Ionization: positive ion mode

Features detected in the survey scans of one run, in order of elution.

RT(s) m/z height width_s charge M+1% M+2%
489 803.522 4.3e3 4 - - -
489 283.261 3.7e3 3 - - -
490 898.550 9.9e3 5 1 35 23
490 441.297 3.1e3 8 - - -
490 639.494 7.4e3 10 1 37 -
491 915.540 3.3e3 24 1 46 -
492 681.575 5.8e3 3 1 50 -
492 236.073 4.9e3 17 - - -
492 713.447 4.2e3 7 1 39 -
492 383.203 9.0e3 21 - - -
493 158.154 3.3e3 100 - - -
493 651.565 6.7e3 3 1 38 -
493 421.234 3.2e3 32 1 27 -
494 451.316 1.3e4 3 1 21 -
494 166.103 4.2e3 3 - - -
495 719.627 1.1e4 4 1 44 13
495 196.311 4.6e3 19 - - -
495 197.173 2.1e4 92 - - -
495 229.142 6.6e3 6 - - -
495 354.284 7.0e3 38 - - -
495 512.502 3.4e3 4 1 35 -
496 770.588 3.0e3 4 - - -
496 794.596 4.1e3 7 - - -
497 762.589 1.0e4 27 - - -
497 494.563 8.6e3 4 1 34 -
497 217.107 6.6e3 5 - - -
497 399.249 4.3e3 12 - - -
498 336.325 9.6e3 3 1 25 -
498 445.332 4.6e3 7 1 15 -
498 747.606 4.2e3 19 - - -
498 516.383 4.2e3 7 - - -
498 568.428 6.3e3 3 1 42 16
499 280.095 4.3e3 7 - - -
500 149.081 5.3e3 25 - - -
501 428.335 6.6e3 22 1 31 -
501 229.139 7.4e3 16 - - -
501 217.107 7.1e3 3 - - -
501 516.389 4.0e3 8 - - -
501 610.576 3.7e3 4 1 47 -
502 217.104 7.2e3 20 - - -
502 445.338 3.8e3 3 1 13 -
502 341.303 8.2e3 3 1 19 -
503 312.089 4.0e3 4 1 23 21
503 633.149 3.9e3 3 1 55 44
504 247.167 4.7e3 38 1 14 -
505 220.023 5.1e3 49 - - -
505 516.382 3.6e3 1 - - -
506 357.137 7.6e3 88 - - -
507 776.587 8.6e3 3 1 28 -
507 665.461 6.0e3 13 - - -
507 766.543 4.2e3 15 - - -
508 236.070 4.6e3 1 - - -
508 732.559 1.7e4 4 1 37 -
508 737.515 5.5e3 4 1 40 -
508 686.439 3.7e3 12 1 26 -
508 280.095 3.6e3 4 - - -
509 663.452 2.1e4 11 - - -
509 721.645 3.1e3 5 1 49 -
509 708.505 2.0e4 12 1 42 11
509 693.493 9.6e3 4 1 37 9
509 567.377 3.4e3 4 1 30 -
509 693.486 9.1e3 4 1 39 10
510 516.384 3.5e3 4 - - -
510 593.398 3.5e3 3 1 44 -
510 522.596 1.7e4 4 1 35 8
510 284.297 1.7e4 1 - - -
510 209.203 1.7e4 2 - - -
510 280.099 7.1e3 4 - - -
510 167.994 5.8e3 2 - - -
510 366.375 5.7e3 2 - - -
510 382.317 3.3e3 24 - - -
511 649.463 1.8e4 4 1 33 6
511 685.435 9.1e3 12 - - -
511 744.564 3.7e3 4 - - -
511 628.515 5.0e3 4 1 32 -
511 471.332 4.6e3 32 - - -
511 427.304 6.9e3 65 - - -
511 584.487 6.8e3 4 1 37 -
512 473.362 9.1e3 5 - - -
512 512.428 7.9e3 4 1 27 -
512 540.463 6.9e3 4 1 36 -
512 383.278 4.4e3 3 - - -
512 125.084 1.6e4 31 - - -
512 516.391 3.3e3 2 - - -
512 271.151 3.1e3 7 - - -
515 229.142 8.2e3 13 - - -
515 756.549 4.6e3 9 - - -
515 383.203 3.4e3 2 - - -
516 413.474 1.5e4 2 - - -
516 429.240 6.6e3 3 1 23 11
516 121.028 4.2e3 5 - - -
516 167.032 3.6e3 4 - - -
516 149.023 1.2e4 4 - - -
516 280.098 3.2e3 4 1 13 -
517 229.139 7.5e3 14 - - -
517 261.133 6.2e3 3 - - -
519 401.339 6.0e3 3 1 29 -
519 166.102 5.6e3 4 - - -
520 425.214 5.7e3 62 1 24 -
520 248.055 4.4e3 79 - - -
520 383.203 3.8e3 23 - - -
520 220.023 6.2e3 16 - - -
520 301.075 4.2e3 26 - - -
520 234.040 2.0e4 153 - - -
520 459.302 1.0e4 3 1 32 -
520 504.361 4.3e3 4 1 32 -
520 403.240 4.1e3 3 1 29 -
524 550.628 1.8e4 4 1 37 7
526 321.314 1.2e4 3 1 18 -
527 762.600 3.1e3 2 - - -
528 147.931 8.7e3 52 - - -
529 766.570 3.6e3 19 - - -
530 166.106 6.0e3 45 - - -
530 312.325 1.3e4 5 1 21 3
532 441.297 8.1e3 6 1 21 -
532 217.104 7.8e3 30 - - -
532 419.316 4.5e3 7 1 28 -
533 220.026 5.2e3 2 - - -
535 520.509 1.2e4 6 1 33 8
535 560.502 6.4e3 6 1 39 9
535 560.496 5.4e3 4 1 46 11
535 229.142 6.8e3 2 - - -
535 236.073 3.4e3 2 - - -
540 284.297 1.8e4 2 - - -
540 209.203 1.8e4 2 - - -
540 312.328 9.5e3 2 1 22 -
540 393.211 9.0e3 2 - - -
540 167.995 6.3e3 2 - - -
540 382.316 3.5e3 1 - - -
541 732.553 4.6e3 22 1 46 -
541 785.586 8.4e3 23 - - -
541 229.139 6.7e3 7 - - -
541 236.070 3.6e3 4 - - -
541 220.023 5.6e3 15 - - -
544 220.026 5.2e3 3 - - -
547 147.931 1.5e4 58 - - -
547 149.931 1.4e4 64 - - -
550 780.550 1.7e4 30 1 43 -
552 270.282 3.5e3 3 - - -
560 229.142 6.5e3 7 - - -
562 217.104 7.5e3 3 - - -
563 236.073 3.4e3 25 - - -
565 220.026 4.7e3 3 - - -
566 236.070 3.3e3 3 - - -
568 429.371 3.3e3 3 1 32 -
569 229.142 6.4e3 3 - - -
570 284.298 2.0e4 3 - - -
570 209.202 1.6e4 2 - - -
570 332.335 1.2e4 3 - - -
570 316.933 6.6e3 2 - - -
570 167.994 4.8e3 2 - - -
570 280.095 3.3e3 15 - - -
570 122.097 3.2e3 8 - - -
571 229.139 8.6e3 14 - - -
573 531.406 1.9e4 3 - - -
574 217.104 9.4e3 15 - - -
576 229.142 7.5e3 5 - - -
578 217.107 8.9e3 3 - - -
578 248.055 3.5e3 28 - - -
582 123.091 1.2e4 142 - - -
582 220.026 5.2e3 10 - - -
585 248.055 4.0e3 48 - - -
585 166.106 7.1e3 58 - - -
586 229.139 7.8e3 7 - - -
586 806.563 3.9e3 10 - - -
594 416.365 3.7e3 4 1 33 9
595 236.070 4.0e3 3 - - -
597 220.023 5.4e3 14 - - -
598 808.583 3.6e3 3 - - -
599 166.104 7.5e3 7 - - -
600 209.204 2.1e4 2 - - -
600 312.329 1.3e4 2 - - -
600 310.311 8.8e3 1 - - -
600 167.995 7.0e3 2 - - -
600 346.256 5.4e3 3 - - -
601 149.081 5.0e3 116 - - -
601 136.021 4.6e3 169 - - -
601 137.107 3.9e3 138 - - -
601 247.167 3.1e3 8 - - -
602 532.385 8.6e3 35 - - -
602 641.512 7.8e3 7 1 42 14
602 444.331 3.8e3 48 - - -
603 220.026 5.3e3 3 - - -
603 406.264 3.7e3 23 - - -
604 217.104 1.1e4 27 - - -
606 220.023 5.8e3 8 - - -
607 722.554 3.2e3 4 - - -
608 229.139 8.7e3 2 - - -
610 518.493 1.4e4 4 1 36 9
610 229.142 9.1e3 4 - - -
610 532.469 8.6e3 1 1 34 -
610 492.478 6.7e3 4 1 34 8
610 217.107 1.1e4 3 - - -
611 109.076 5.7e3 144 - - -
613 430.378 1.4e4 4 1 24 4
613 429.372 1.7e4 4 - - -
614 220.023 5.4e3 2 - - -
615 125.084 2.1e4 116 - - -
615 229.139 8.9e3 7 - - -
623 220.023 4.8e3 8 - - -
624 220.026 4.9e3 4 - - -
625 229.139 8.4e3 7 - - -
629 220.023 5.9e3 4 1 16 -
629 167.153 3.4e3 2 - - -
630 284.298 1.8e4 3 - - -
630 310.312 7.5e3 1 - - -
630 167.992 4.3e3 2 - - -
631 111.091 1.2e4 83 1 9 -
631 138.103 7.8e3 141 - - -
631 150.102 6.1e3 141 - - -
631 274.273 4.0e3 5 1 23 -
632 97.076 6.2e3 6 - - -
633 642.580 5.2e3 6 - - -
633 437.194 7.5e3 6 1 30 -
634 185.115 7.0e3 86 - - -
635 236.073 9.8e3 7 1 15 6
635 338.341 4.1e3 7 - - -
635 447.902 3.4e3 3 - - -
635 337.105 3.2e3 3 - - -
635 361.234 2.0e4 2 - - -
635 149.931 9.8e3 2 - - -
635 326.875 7.5e3 3 - - -
635 301.075 5.8e3 3 1 19 -
635 254.138 5.2e3 2 - - -
635 441.298 5.0e3 3 - - -
635 425.215 4.0e3 3 - - -
635 145.263 1.5e4 1 - - -
635 359.239 1.4e4 3 1 20 -
635 217.104 1.4e4 3 - - -
635 121.966 1.4e4 1 - - -
635 166.106 1.1e4 16 - - -
635 713.445 9.8e3 2 - - -
635 189.113 7.6e3 6 - - -
635 100.112 4.6e3 16 - - -
635 177.113 4.2e3 7 - - -
635 204.123 4.2e3 3 - - -
635 191.128 4.0e3 3 - - -
635 316.931 3.6e3 2 - - -
635 175.098 3.4e3 10 - - -
635 561.416 3.3e3 3 1 34 -
635 62.930 3.3e3 1 - - -
635 216.125 3.0e3 5 - - -
636 702.862 1.5e4 1 - - -
636 576.410 1.2e4 3 - - -
636 148.087 1.2e4 3 - - -
636 770.850 1.0e4 1 - - -
636 532.385 1.0e4 4 - - -
636 620.436 9.8e3 3 - - -
636 838.836 7.2e3 1 - - -
636 664.464 7.2e3 2 1 33 -
636 110.071 6.5e3 143 - - -
636 207.124 4.8e3 2 - - -
636 906.826 4.7e3 1 - - -
636 162.102 4.2e3 143 - - -
636 190.107 3.5e3 14 - - -
636 294.937 3.4e3 2 - - -
636 872.541 1.8e4 1 - - -
636 437.236 1.8e4 1 - - -
636 826.564 1.7e4 2 - - -
636 432.168 1.6e4 1 - - -
636 802.536 1.6e4 1 - - -
636 309.088 1.2e4 1 - - -
636 896.538 9.5e3 2 - - -
636 306.892 7.8e3 4 - - -
636 163.096 7.5e3 4 - - -
636 213.114 4.1e3 2 - - -
636 810.887 2.1e4 1 - - -
636 784.867 2.0e4 1 - - -
636 728.563 1.9e4 3 - - -
636 723.492 1.5e4 2 - - -
636 741.534 1.3e4 2 - - -
636 764.546 1.2e4 2 - - -
636 328.897 1.2e4 1 - - -
636 721.475 1.1e4 2 - - -
636 856.576 1.0e4 2 - - -
636 860.611 7.5e3 3 - - -
636 231.138 7.2e3 6 - - -
636 844.535 2.2e4 2 - - -
636 776.556 2.1e4 1 1 45 103
636 321.210 2.0e4 2 - - -
636 763.608 1.8e4 2 - - -
636 463.741 1.8e4 2 2 45 -
636 842.519 1.7e4 2 1 56 -
636 689.558 1.7e4 2 1 45 -
636 385.902 1.7e4 1 - - -
636 423.768 1.4e4 2 2 51 -
636 700.523 1.4e4 2 - - -
636 395.756 1.3e4 3 2 69 -
636 404.785 1.3e4 2 2 51 -
636 386.761 1.3e4 2 - - -
636 257.939 1.3e4 2 - - -
636 364.258 1.2e4 2 - - -
636 385.276 1.1e4 2 - - -
636 380.269 1.0e4 2 - - -
636 793.072 9.1e3 2 - - -
636 870.546 8.9e3 2 - - -
636 216.950 8.7e3 2 - - -
636 476.748 8.6e3 2 - - -
636 716.517 7.6e3 2 - - -
636 223.987 7.5e3 8 - - -
636 418.329 7.4e3 2 - - -
636 339.289 7.3e3 3 - - -
636 199.951 7.0e3 2 - - -
636 772.062 7.0e3 1 - - -
636 785.069 7.0e3 1 - - -
636 360.220 6.8e3 1 - - -
636 406.288 6.7e3 2 - - -
636 489.755 6.6e3 2 - - -
636 854.558 6.3e3 3 - - -
636 822.641 5.4e3 2 - - -
636 456.759 5.2e3 2 - - -
636 544.337 5.0e3 2 - - -
636 583.510 4.7e3 2 - - -
636 445.824 4.6e3 2 - - -
636 738.528 4.3e3 2 - - -
636 468.295 4.2e3 2 - - -
636 925.502 3.4e3 3 - - -
637 577.519 2.0e4 3 1 37 -
637 381.742 2.0e4 2 2 41 -
637 464.747 1.9e4 2 2 56 -
637 394.749 1.6e4 2 2 60 -
637 362.235 1.5e4 2 - - -
637 385.753 1.4e4 2 2 53 -
637 416.781 1.3e4 2 2 66 -
637 575.502 1.3e4 3 1 40 -
637 601.520 1.3e4 3 - - -
637 797.623 1.2e4 3 - - -
637 370.747 1.1e4 2 - - -
637 361.272 1.1e4 2 - - -
637 490.812 1.1e4 2 - - -
637 605.551 1.1e4 3 - - -
637 291.888 1.0e4 2 - - -
637 599.503 8.8e3 3 - - -
637 729.583 8.6e3 2 - - -
637 435.307 8.4e3 2 2 58 -
637 717.586 7.7e3 2 - - -
637 265.900 7.5e3 8 - - -
637 736.586 6.7e3 2 - - -
637 370.245 6.3e3 3 - - -
637 503.327 5.6e3 2 - - -
637 609.527 5.3e3 2 - - -
637 218.911 5.2e3 2 - - -
637 801.683 5.0e3 2 - - -
637 611.541 5.0e3 2 - - -
637 384.775 4.9e3 2 - - -
637 401.872 4.8e3 1 - - -
637 561.526 4.5e3 3 - - -
637 462.821 4.1e3 2 - - -
637 862.623 4.1e3 1 - - -
637 316.912 3.9e3 2 - - -
637 407.757 1.8e4 3 2 45 -
637 627.532 1.8e4 3 1 46 28
637 434.305 1.2e4 2 2 55 -
637 379.251 1.2e4 2 - - -
637 335.166 1.1e4 2 - - -
637 625.516 1.1e4 3 1 42 -
637 299.890 1.0e4 4 - - -
637 472.733 9.7e3 2 2 62 -
637 378.750 8.8e3 2 - - -
637 476.306 8.3e3 3 - - -
637 360.849 8.0e3 3 - - -
637 421.223 7.4e3 2 - - -
637 421.772 6.0e3 2 - - -
637 382.750 5.9e3 2 - - -
637 378.208 5.1e3 2 - - -
637 369.742 5.1e3 2 - - -
637 463.265 4.9e3 2 - - -
637 145.979 4.6e3 3 - - -
637 483.723 3.8e3 2 - - -
637 248.900 1.8e4 12 - - -
637 100.957 1.7e4 4 - - -
637 406.750 1.1e4 2 - - -
637 167.985 9.4e3 3 - - -
637 420.764 7.4e3 2 - - -
637 471.722 7.1e3 3 - - -
637 135.992 6.2e3 3 - - -
637 485.740 5.0e3 3 - - -
637 286.892 5.0e3 3 - - -
637 484.729 5.0e3 2 - - -
637 173.930 4.6e3 2 - - -
637 480.721 4.4e3 3 - - -
637 202.895 4.4e3 6 - - -
637 420.258 4.0e3 2 - - -
637 300.896 3.6e3 3 - - -
637 376.822 3.4e3 3 - - -
638 246.861 1.1e4 3 - - -
638 408.787 5.1e3 4 - - -
638 481.228 4.1e3 3 - - -
638 72.937 3.4e3 25 - - -
638 94.965 3.4e3 4 - - -
638 348.826 3.1e3 17 - - -
638 981.443 3.1e3 2 - - -
638 124.957 1.6e4 4 - - -
638 261.891 1.2e4 5 - - -
638 155.975 6.8e3 7 - - -
638 945.402 5.9e3 1 - - -
638 263.888 5.0e3 5 - - -
638 213.887 4.9e3 3 - - -
638 969.410 4.4e3 1 - - -
638 150.994 3.4e3 2 - - -
